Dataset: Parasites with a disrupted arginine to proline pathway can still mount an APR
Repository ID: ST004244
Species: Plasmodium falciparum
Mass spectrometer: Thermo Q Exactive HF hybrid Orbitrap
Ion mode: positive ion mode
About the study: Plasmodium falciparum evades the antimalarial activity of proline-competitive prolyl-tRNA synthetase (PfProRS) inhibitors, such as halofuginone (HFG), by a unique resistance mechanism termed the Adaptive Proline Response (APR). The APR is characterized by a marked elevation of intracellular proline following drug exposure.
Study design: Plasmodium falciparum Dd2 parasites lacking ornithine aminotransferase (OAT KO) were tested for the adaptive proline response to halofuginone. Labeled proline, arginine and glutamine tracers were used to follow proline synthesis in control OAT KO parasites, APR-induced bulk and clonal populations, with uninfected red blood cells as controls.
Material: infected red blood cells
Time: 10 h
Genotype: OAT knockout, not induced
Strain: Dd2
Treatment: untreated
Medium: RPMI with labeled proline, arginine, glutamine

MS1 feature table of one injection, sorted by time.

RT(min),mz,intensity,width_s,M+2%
2.05,280.998,5.1e5,4,-
2.05,338.092,3.9e5,4,-
2.06,310.061,2.4e6,3,-
2.06,223.976,6.9e5,4,-
2.06,266.000,5.4e5,4,-
2.06,350.326,5.3e5,4,-
2.06,282.029,4.9e5,3,-
2.06,364.341,4.1e5,2,-
2.06,390.312,4.1e5,3,33
2.07,446.217,2.9e6,3,5
2.07,429.190,2.6e6,3,4
2.07,256.118,1.2e6,3,-
2.08,336.201,4.1e5,5,-
2.09,100.076,3.9e6,13,-
2.09,277.200,1.9e6,2,-
2.09,171.138,1.6e6,2,-
2.09,294.227,1.5e6,3,-
2.09,228.232,1.3e6,2,-
2.09,445.185,1.2e6,3,-
2.09,352.320,1.2e6,3,-
2.09,336.310,1.1e6,2,-
2.09,249.206,1.0e6,2,-
2.09,319.283,7.6e5,2,-
2.09,224.091,6.3e5,5,-
2.09,462.211,1.3e6,3,-
2.09,717.612,1.0e6,3,15
2.09,307.247,5.9e5,2,-
2.09,149.060,3.9e5,2,-
2.10,291.252,2.8e6,2,-
2.10,322.294,6.8e5,2,-
2.10,305.268,6.7e5,2,-
2.10,141.091,6.5e5,8,-
2.10,256.263,6.4e5,3,-
2.10,225.148,5.0e5,4,-
2.10,151.096,3.9e5,4,-
2.10,308.279,2.7e6,2,-
2.10,123.081,1.6e6,6,-
2.10,279.180,8.9e5,2,-
2.10,211.133,6.9e5,8,-
2.10,169.086,6.4e5,4,-
2.10,221.138,5.6e5,2,-
2.10,233.174,4.8e5,2,-
2.10,75.737,4.5e5,2,-
2.10,181.122,4.5e5,8,-
2.10,296.206,4.5e5,2,-
2.10,267.158,3.9e5,4,-
2.11,195.088,1.2e6,13,-
2.11,368.263,7.7e5,2,-
2.11,277.237,7.1e5,2,-
2.11,380.336,6.1e5,2,-
2.11,336.325,6.0e5,3,-
2.11,235.190,5.6e5,2,-
2.11,394.352,4.9e5,2,-
2.11,109.101,4.9e5,5,-
2.11,294.263,4.8e5,2,-
2.11,200.201,4.8e5,2,-
2.11,251.164,4.6e5,4,-
2.11,354.248,4.3e5,2,-
2.11,183.078,2.4e6,2,-
2.11,199.188,1.9e6,3,-
2.11,448.232,1.7e6,2,-
2.11,172.169,1.3e6,2,-
2.11,293.195,1.1e6,2,-
2.11,101.060,9.5e5,2,-
2.11,235.154,6.2e5,2,-
2.11,438.378,4.2e5,2,-
2.12,326.305,4.0e6,2,-
2.12,255.112,2.3e6,3,-
2.12,315.133,2.3e6,4,-
2.12,171.149,1.7e6,13,-
2.12,431.206,1.3e6,2,-
2.12,97.065,8.4e5,11,-
2.12,361.138,6.9e5,3,-
2.12,282.278,6.3e5,2,-
2.12,377.170,5.6e5,2,-
2.12,348.289,5.1e5,2,-
2.12,298.273,4.9e5,2,-
2.12,121.101,4.9e5,5,-
2.12,198.052,4.3e5,2,-
2.12,424.362,4.3e5,2,-
2.12,345.144,4.2e5,3,-
2.12,226.180,2.6e6,2,-
2.12,244.190,2.5e6,2,-
2.12,301.118,2.2e6,2,-
2.12,279.093,2.1e6,2,-
2.12,333.144,1.5e6,2,-
2.12,172.133,9.2e5,4,-
2.12,297.133,9.0e5,5,-
2.12,181.026,8.3e5,2,-
2.12,183.101,7.1e5,9,-
2.12,324.289,6.2e5,2,-
2.12,167.106,5.8e5,5,-
2.12,152.070,5.6e5,2,-
2.12,95.085,5.5e5,4,-
2.12,200.164,5.4e5,2,-
2.12,212.164,5.1e5,2,-
2.12,89.060,4.9e5,4,-
2.12,343.187,4.3e5,2,-
2.12,212.092,4.2e5,4,-
2.12,198.149,4.1e5,2,-
